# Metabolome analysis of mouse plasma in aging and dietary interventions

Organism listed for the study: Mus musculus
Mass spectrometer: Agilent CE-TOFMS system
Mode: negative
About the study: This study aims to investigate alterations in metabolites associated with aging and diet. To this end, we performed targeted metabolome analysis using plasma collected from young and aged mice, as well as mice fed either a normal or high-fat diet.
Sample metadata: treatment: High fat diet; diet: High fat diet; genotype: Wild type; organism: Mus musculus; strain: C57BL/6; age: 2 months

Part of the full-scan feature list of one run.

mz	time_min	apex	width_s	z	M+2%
72.997	8.85	1.4e3	3	-	-
110.972	8.87	5.3e3	9	-	-
92.469	8.87	2.3e3	3	-	-
106.025	8.87	2.0e3	6	-	-
61.554	8.88	1.7e3	6	-	-
208.945	8.88	1.5e3	7	-	-
121.932	8.88	1.4e3	7	-	-
60.184	8.89	6.9e3	19	-	-
92.224	8.89	4.2e3	7	-	-
121.240	8.89	2.4e3	5	-	-
118.192	8.89	1.9e3	6	-	-
124.955	8.90	3.2e3	7	-	-
118.653	8.91	1.8e3	9	-	-
98.960	8.92	6.8e3	5	-	-
196.920	8.92	6.3e3	6	-	-
79.957	8.92	2.7e3	7	-	-
77.023	8.93	1.5e3	6	-	-
61.701	8.93	1.5e3	3	-	-
64.993	8.94	1.4e3	5	-	-
60.437	8.95	4.5e3	5	-	-
106.021	8.95	2.0e3	21	-	-
121.688	8.95	1.5e3	6	-	-
92.162	8.97	5.7e3	5	-	-
58.941	8.98	4.6e3	13	-	-
92.246	8.98	4.1e3	5	-	-
60.658	8.98	3.6e3	4	-	-
61.235	8.98	2.3e3	4	-	-
118.217	8.98	1.9e3	5	-	-
124.035	9.00	2.5e3	39	-	-
92.593	9.00	1.7e3	9	-	-
61.892	9.00	1.4e3	7	-	-
58.874	9.02	4.0e3	6	-	-
62.027	9.02	2.3e3	3	-	-
61.454	9.03	1.8e3	5	-	-
60.166	9.04	6.9e3	11	-	-
58.909	9.04	4.3e3	6	-	-
61.090	9.04	3.1e3	7	-	-
120.958	9.05	2.4e3	5	-	-
94.016	9.07	4.6e3	118	-	-
94.988	9.07	2.9e3	4	-	-
152.063	9.07	1.9e3	6	-	-
120.491	9.08	4.1e3	6	-	-
120.881	9.08	2.7e3	15	-	-
61.563	9.08	1.7e3	5	-	-
92.314	9.09	3.4e3	7	-	-
62.031	9.09	2.5e3	5	-	-
194.988	9.09	2.4e3	13	-	-
98.968	9.09	1.4e3	11	-	-
121.387	9.10	2.2e3	4	-	-
61.646	9.10	1.6e3	7	-	-
60.265	9.11	6.0e3	5	-	-
120.709	9.11	3.1e3	9	-	-
61.436	9.11	1.9e3	5	-	-
92.705	9.11	1.5e3	5	-	-
61.847	9.11	1.3e3	3	-	-
120.395	9.12	4.5e3	7	-	-
134.047	9.12	2.2e3	5	-	-
60.166	9.13	7.4e3	21	-	-
60.582	9.14	3.5e3	5	-	-
121.586	9.14	1.7e3	4	-	-
92.218	9.15	4.8e3	14	-	-
121.662	9.15	1.6e3	5	-	-
89.021	9.15	1.4e3	5	-	-
134.043	9.17	2.8e3	34	-	-
58.660	9.18	4.0e3	9	-	-
77.999	9.18	3.9e3	5	-	-
118.135	9.18	2.0e3	9	-	-
152.063	9.18	2.0e3	22	-	-
61.509	9.18	1.9e3	9	-	-
123.990	9.18	1.8e3	19	-	-
121.547	9.18	1.7e3	5	-	-
61.290	9.19	2.3e3	6	-	-
119.872	9.21	7.8e3	6	-	-
59.949	9.21	7.8e3	5	-	-
120.523	9.21	4.0e3	7	-	-
94.991	9.21	3.0e3	65	-	-
120.894	9.21	2.5e3	10	-	-
122.036	9.22	2.5e3	5	-	-
194.989	9.23	2.3e3	11	-	-
121.752	9.24	1.6e3	7	-	-
120.172	9.25	7.4e3	9	-	-
120.242	9.25	5.9e3	7	-	-
118.103	9.25	2.0e3	15	-	-
61.595	9.25	1.6e3	5	-	-
58.882	9.27	4.2e3	9	-	-
61.783	9.27	1.5e3	5	-	-
60.148	9.28	7.3e3	7	-	-
60.184	9.28	7.0e3	5	-	-
120.485	9.28	4.0e3	9	-	-
121.252	9.28	2.3e3	5	-	-
123.993	9.28	2.0e3	13	-	-
106.025	9.28	1.9e3	5	-	-
120.497	9.29	4.0e3	5	-	-
118.514	9.29	1.8e3	5	-	-
121.521	9.29	1.7e3	7	-	-
65.999	9.29	1.7e3	24	-	-
62.085	9.29	1.4e3	11	-	-
92.514	9.30	2.2e3	5	-	-
118.856	9.30	1.6e3	4	-	-
118.407	9.31	2.0e3	7	-	-
60.654	9.32	3.4e3	9	-	-
122.041	9.33	2.7e3	5	-	-
61.090	9.36	3.0e3	15	-	-
106.021	9.36	1.9e3	3	-	-
61.290	9.37	2.2e3	7	-	-
61.792	9.37	1.5e3	7	-	-
61.957	9.37	1.4e3	5	-	-
89.024	9.38	1.6e3	12	-	-
117.909	9.38	1.3e3	11	-	-
61.244	9.39	2.2e3	3	-	-
121.354	9.39	2.0e3	5	-	-
682.030	9.41	1.5e3	8	-	-
60.310	9.42	5.5e3	13	-	-
120.395	9.42	4.7e3	7	-	-
61.272	9.42	2.1e3	5	-	-
118.508	9.42	1.8e3	5	-	-
118.185	9.43	2.0e3	5	-	-
61.737	9.43	1.7e3	9	-	-
61.427	9.44	1.9e3	7	-	-
61.536	9.44	1.7e3	4	-	-
61.555	9.46	1.7e3	7	-	-
72.994	9.46	1.4e3	42	-	-
92.336	9.47	3.2e3	5	-	-
60.958	9.48	2.7e3	10	-	-
61.490	9.48	1.7e3	4	-	-
77.023	9.48	1.6e3	6	-	-
123.993	9.50	2.1e3	5	-	-
58.807	9.51	4.2e3	4	-	-
92.313	9.51	3.4e3	11	-	-
120.172	9.52	7.3e3	14	-	-
58.686	9.52	4.1e3	5	-	-
121.214	9.52	2.2e3	5	-	-
58.535	9.53	2.8e3	3	-	-
60.184	9.54	7.1e3	37	-	-
120.485	9.54	4.1e3	5	-	-
58.700	9.54	4.1e3	5	-	-
60.446	9.56	4.4e3	5	-	-
60.799	9.56	3.0e3	7	-	-
124.035	9.56	2.3e3	21	-	-
106.021	9.56	1.9e3	5	-	-
60.202	9.57	6.5e3	8	-	-
92.363	9.57	3.0e3	6	-	-
194.984	9.57	2.5e3	15	-	-
144.996	9.57	2.2e3	57	-	-
58.784	9.58	4.3e3	10	-	-
121.303	9.58	2.0e3	5	-	-
106.025	9.58	2.0e3	17	-	-
72.997	9.58	1.4e3	13	-	-
119.968	9.59	6.6e3	3	-	-
77.023	9.59	1.7e3	5	-	-
152.059	9.60	2.0e3	9	-	-
118.640	9.60	1.7e3	6	-	-
118.135	9.61	1.9e3	11	-	-
121.772	9.61	1.4e3	7	-	-
60.166	9.63	7.0e3	19	-	-
60.292	9.64	5.6e3	6	-	-
152.063	9.64	2.0e3	9	-	-
60.563	9.66	3.8e3	7	-	-
61.381	9.67	2.0e3	3	-	-
61.618	9.67	1.6e3	5	-	-
121.657	9.67	1.5e3	6	-	-
118.927	9.68	1.7e3	6	-	-
58.971	9.69	4.4e3	11	-	-
60.518	9.69	4.0e3	3	-	-
61.190	9.69	2.5e3	7	-	-
92.587	9.69	1.7e3	5	-	-
682.022	9.69	1.7e3	64	-	-
60.627	9.70	3.4e3	5	-	-
118.666	9.70	1.6e3	5	-	-
62.103	9.70	1.4e3	7	-	-
60.455	9.71	4.4e3	9	-	-
194.989	9.71	2.3e3	9	-	-
92.190	9.72	5.1e3	4	-	-
61.089	9.72	3.1e3	7	-	-
92.509	9.72	2.0e3	5	-	-
121.778	9.72	1.5e3	7	-	-
120.990	9.73	2.6e3	5	-	-
62.066	9.73	1.4e3	7	-	-
122.041	9.74	2.5e3	8	-	-
62.076	9.74	1.4e3	5	-	-
92.402	9.76	2.8e3	9	-	-
121.457	9.76	1.8e3	7	-	-
60.514	9.77	4.0e3	5	-	-
120.702	9.77	3.0e3	4	-	-
72.993	9.77	1.4e3	15	-	-
58.909	9.79	4.0e3	7	-	-
118.426	9.79	1.8e3	4	-	-
118.603	9.79	1.8e3	7	-	-
58.887	9.80	4.1e3	5	-	-
60.681	9.80	3.3e3	4	-	-
120.932	9.80	2.5e3	8	-	-
152.059	9.80	1.8e3	14	-	-
60.310	9.81	5.3e3	6	-	-
123.992	9.81	2.1e3	36	-	-
118.933	9.81	1.8e3	3	-	-
118.679	9.81	1.8e3	5	-	-
60.328	9.82	5.3e3	5	-	-
66.000	9.83	1.4e3	16	-	-
121.727	9.84	1.6e3	7	-	-
134.044	9.86	3.0e3	48	-	-
118.261	9.86	2.1e3	6	-	-
59.949	9.87	7.8e3	4	-	-
122.041	9.87	2.9e3	9	-	-
294.982	9.87	2.0e3	154	-	-
60.763	9.89	3.1e3	7	-	-
58.673	9.90	4.3e3	7	-	-
118.856	9.90	1.6e3	5	-	-
58.651	9.91	4.0e3	7	-	-
118.324	9.91	2.0e3	4	-	-
77.996	9.92	4.6e3	107	-	-
118.647	9.92	1.7e3	8	-	-
118.381	9.93	2.0e3	5	-	-
61.554	9.95	1.7e3	9	-	-
61.609	9.95	1.6e3	5	-	-
89.025	9.95	1.4e3	23	-	-
120.753	9.96	2.9e3	5	-	-
118.255	9.96	2.0e3	8	-	-
91.004	9.97	5.7e3	75	-	-
120.638	9.98	3.3e3	5	-	-
92.430	9.98	2.4e3	3	-	-
92.615	9.98	1.6e3	5	-	-
62.057	9.99	1.4e3	5	-	-
60.577	10.00	3.7e3	5	-	-
124.036	10.00	2.5e3	28	3	-
118.337	10.00	1.9e3	5	-	-
60.166	10.01	6.8e3	5	-	-
118.933	10.01	1.7e3	8	-	-
72.992	10.01	1.4e3	5	-	-
60.374	10.02	4.7e3	5	-	-
121.573	10.02	1.7e3	5	-	-
60.337	10.03	5.1e3	3	-	-
61.509	10.03	1.8e3	7	-	-
60.482	10.05	4.2e3	11	-	-
120.242	10.07	5.9e3	10	-	-
60.863	10.07	2.8e3	5	-	-
120.172	10.08	7.4e3	6	-	-
60.256	10.08	5.9e3	5	-	-
58.941	10.09	4.6e3	5	-	-
61.755	10.09	1.5e3	8	-	-
118.450	10.10	1.8e3	5	-	-
104.000	10.11	2.3e3	5	-	-
682.021	10.11	1.9e3	9	1	-
120.984	10.12	2.5e3	14	-	-
58.563	10.13	3.3e3	6	-	-
118.242	10.13	2.0e3	4	-	-
60.450	10.15	4.6e3	6	-	-
60.491	10.15	4.2e3	6	-	-
120.472	10.15	3.9e3	5	-	-
92.190	10.16	4.7e3	4	-	-
106.021	10.16	2.1e3	12	-	-
58.476	10.16	1.9e3	5	-	-
61.929	10.16	1.3e3	3	-	-
118.717	10.17	1.7e3	7	-	-
121.688	10.17	1.6e3	5	-	-
60.636	10.18	3.3e3	5	-	-
218.014	10.18	1.3e3	3	-	-
99.008	10.19	7.4e3	3	-	-
120.568	10.19	3.6e3	7	-	-
113.024	10.19	2.3e3	3	-	-
391.034	10.19	1.4e3	3	-	-
92.162	10.20	6.0e3	11	-	-
60.899	10.20	2.7e3	7	-	-
92.224	10.22	4.2e3	5	-	-
75.980	10.22	2.8e3	315	-	-
120.984	10.22	2.4e3	7	-	-
118.742	10.22	1.6e3	7	-	-
58.767	10.23	4.2e3	6	-	-
682.032	10.23	1.5e3	4	-	-
60.238	10.25	6.0e3	8	-	-
58.914	10.25	4.0e3	4	-	-
118.933	10.25	1.8e3	14	-	-
94.016	10.26	4.6e3	20	-	-
61.090	10.26	3.1e3	15	-	-
61.172	10.26	2.5e3	5	-	-
118.223	10.26	2.0e3	7	-	-
61.417	10.26	1.9e3	7	-	-
61.226	10.27	2.2e3	4	-	-
118.882	10.27	1.6e3	3	-	-
120.173	10.28	7.3e3	9	-	-
152.063	10.28	2.1e3	11	-	-
121.470	10.28	1.8e3	6	-	-
60.184	10.29	7.1e3	13	-	-
120.785	10.29	2.9e3	5	-	-
61.504	10.29	1.7e3	7	-	-
92.447	10.30	2.5e3	7	-	-
106.024	10.30	2.2e3	29	-	-
124.035	10.31	2.3e3	12	-	-
92.291	10.32	3.6e3	13	-	-
118.135	10.33	2.0e3	15	-	-
118.552	10.33	2.0e3	6	-	-
120.275	10.35	5.7e3	5	-	-
60.577	10.35	3.8e3	5	-	-
77.023	10.35	1.5e3	11	-	-
117.984	10.36	1.7e3	7	-	-
121.560	10.36	1.7e3	5	-	-
666.025	10.36	1.6e3	90	-	-
60.523	10.37	4.1e3	5	-	-
122.037	10.37	2.6e3	7	-	-
61.281	10.37	2.1e3	5	-	-
96.974	10.37	2.0e3	15	-	-
58.509	10.38	2.7e3	7	-	-
60.867	10.38	2.6e3	4	-	-
123.989	10.38	1.8e3	15	-	-
118.869	10.38	1.6e3	7	-	-
152.059	10.39	1.9e3	23	-	-
92.660	10.39	1.4e3	4	-	-
61.217	10.40	2.4e3	12	-	-
60.184	10.42	6.7e3	5	-	-
60.378	10.42	4.7e3	4	-	-
118.464	10.42	1.8e3	7	-	-
60.233	10.44	6.4e3	3	-	-
60.545	10.44	3.7e3	6	-	-
194.983	10.44	2.5e3	6	-	-
94.991	10.44	2.3e3	103	-	-
118.046	10.44	1.9e3	6	-	-
118.926	10.44	1.9e3	14	-	-
60.148	10.45	7.2e3	3	-	-
60.202	10.46	6.5e3	7	-	-
61.094	10.46	3.1e3	7	-	-
77.023	10.48	1.5e3	7	-	-
92.470	10.49	2.5e3	3	-	-
101.026	10.49	1.4e3	17	-	-
59.949	10.50	7.6e3	5	-	-
92.162	10.51	6.3e3	14	-	-
94.018	10.52	4.7e3	7	-	-
58.824	10.52	4.3e3	11	-	-
120.926	10.52	2.6e3	7	-	-
194.988	10.52	2.2e3	5	-	-
61.902	10.52	1.5e3	5	-	-
275.021	10.54	2.8e3	3	-	-
92.726	10.54	1.4e3	5	-	-
72.995	10.55	1.5e3	47	-	-
118.160	10.56	2.0e3	7	-	-
75.983	10.56	2.0e3	7	-	-
120.173	10.57	7.5e3	5	-	-
73.030	10.58	1.9e3	7	-	-
121.522	10.59	1.7e3	7	-	-
121.650	10.59	1.7e3	7	-	-
121.701	10.59	1.5e3	10	-	-
121.964	10.59	1.4e3	6	-	-
61.089	10.60	3.0e3	7	-	-
124.040	10.60	2.1e3	7	-	-
134.044	10.61	2.9e3	11	-	-
60.949	10.61	2.6e3	6	-	-
61.277	10.61	2.3e3	5	-	-
61.317	10.61	2.1e3	6	-	-
121.381	10.61	1.9e3	8	-	-
61.568	10.61	1.8e3	7	-	-
58.660	10.62	3.9e3	6	-	-
194.984	10.62	2.6e3	17	-	-
120.946	10.65	2.6e3	3	-	-
118.110	10.65	1.8e3	5	-	-
118.831	10.65	1.6e3	7	-	-
92.218	10.66	5.0e3	3	-	-
123.989	10.66	2.1e3	8	-	-
92.632	10.66	1.7e3	5	-	-
60.464	10.68	4.4e3	7	-	-
61.158	10.68	2.5e3	5	-	-
60.210	10.69	6.7e3	5	-	-
58.900	10.69	4.4e3	7	-	-
123.993	10.70	1.7e3	5	-	-
121.978	10.70	1.4e3	5	-	-
60.863	10.71	2.7e3	5	-	-
118.482	10.71	1.9e3	11	-	-
91.036	10.71	1.5e3	11	-	-
94.015	10.72	4.6e3	11	-	-
58.860	10.72	4.1e3	7	-	-
60.518	10.72	4.0e3	7	-	-
61.217	10.72	2.3e3	5	-	-
92.587	10.72	1.7e3	4	-	-
59.949	10.74	7.6e3	3	-	-
117.983	10.74	1.8e3	7	-	-
77.023	10.74	1.6e3	8	-	-
65.999	10.74	1.5e3	25	-	-
120.173	10.75	7.3e3	13	-	-
118.869	10.75	1.6e3	6	-	-
61.957	10.75	1.4e3	5	-	-
60.654	10.76	3.4e3	5	-	-
121.855	10.76	1.4e3	7	-	-
60.935	10.78	2.6e3	4	-	-
60.622	10.79	3.6e3	6	-	-
92.224	10.80	4.7e3	8	-	-
118.299	10.81	2.0e3	5	-	-
682.023	10.81	1.7e3	47	-	-
121.496	10.82	1.9e3	8	-	-
122.032	10.84	2.7e3	6	-	-
92.587	10.84	1.7e3	9	-	-
67.968	10.84	1.3e3	31	-	-
124.035	10.85	2.3e3	20	-	-
61.198	10.86	2.4e3	7	-	-
60.166	10.87	6.9e3	14	-	-
58.967	10.87	4.5e3	6	-	-
92.291	10.87	3.5e3	9	-	-
152.063	10.87	1.9e3	15	-	-
61.573	10.87	1.8e3	7	-	-
119.809	10.88	8.5e3	8	-	-
61.117	10.88	2.8e3	10	-	-
106.025	10.88	1.9e3	5	-	-
72.997	10.88	1.4e3	5	-	-
118.362	10.89	1.9e3	7	-	-
